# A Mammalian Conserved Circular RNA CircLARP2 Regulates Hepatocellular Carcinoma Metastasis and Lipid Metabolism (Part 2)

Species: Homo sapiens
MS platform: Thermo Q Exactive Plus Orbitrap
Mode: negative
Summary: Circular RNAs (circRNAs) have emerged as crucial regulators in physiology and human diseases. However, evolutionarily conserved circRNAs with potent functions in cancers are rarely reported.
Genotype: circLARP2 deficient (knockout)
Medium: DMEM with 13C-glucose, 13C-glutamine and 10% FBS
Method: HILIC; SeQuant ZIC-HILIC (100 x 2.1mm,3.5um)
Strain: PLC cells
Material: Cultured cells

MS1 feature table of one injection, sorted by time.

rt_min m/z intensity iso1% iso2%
3.21 135.895 2.8e5 - -
3.21 761.517 2.5e5 63 -
3.21 501.110 2.1e5 - -
3.21 150.889 1.6e5 - -
3.21 410.222 1.6e5 - -
3.21 836.541 1.5e5 - -
3.21 765.531 1.4e5 - -
3.21 315.181 2.7e5 - -
3.21 506.196 1.7e5 41 -
3.21 790.549 1.5e5 - -
3.22 772.554 1.7e5 - -
3.22 777.571 1.4e5 79 -
3.23 208.825 1.6e5 - -
3.24 173.118 3.1e5 - -
3.25 136.892 8.2e5 - -
3.25 199.851 6.0e5 - -
3.25 185.082 2.0e5 - -
3.25 303.145 1.8e5 - -
3.25 776.568 1.5e5 - -
3.26 751.206 3.0e5 36 65
3.26 198.864 2.0e5 - -
3.27 760.514 3.6e5 - -
3.27 837.542 1.5e5 - -
3.27 771.551 1.7e5 - -
3.29 544.822 1.3e5 - -
3.30 159.939 1.6e5 - -
3.30 340.860 2.5e5 - -
3.30 342.855 2.2e5 - -
3.32 325.202 2.5e5 - -
3.34 136.894 4.5e5 - -
3.34 416.191 4.0e5 - -
3.34 329.233 3.0e5 24 -
3.34 286.841 1.6e5 - -
3.34 590.103 2.8e5 40 63
3.34 159.979 2.2e5 - -
3.34 189.931 1.9e5 - -
3.34 524.110 1.6e5 - -
3.35 207.139 9.1e5 13 -
3.35 417.182 7.2e5 21 -
3.35 401.187 2.8e5 25 -
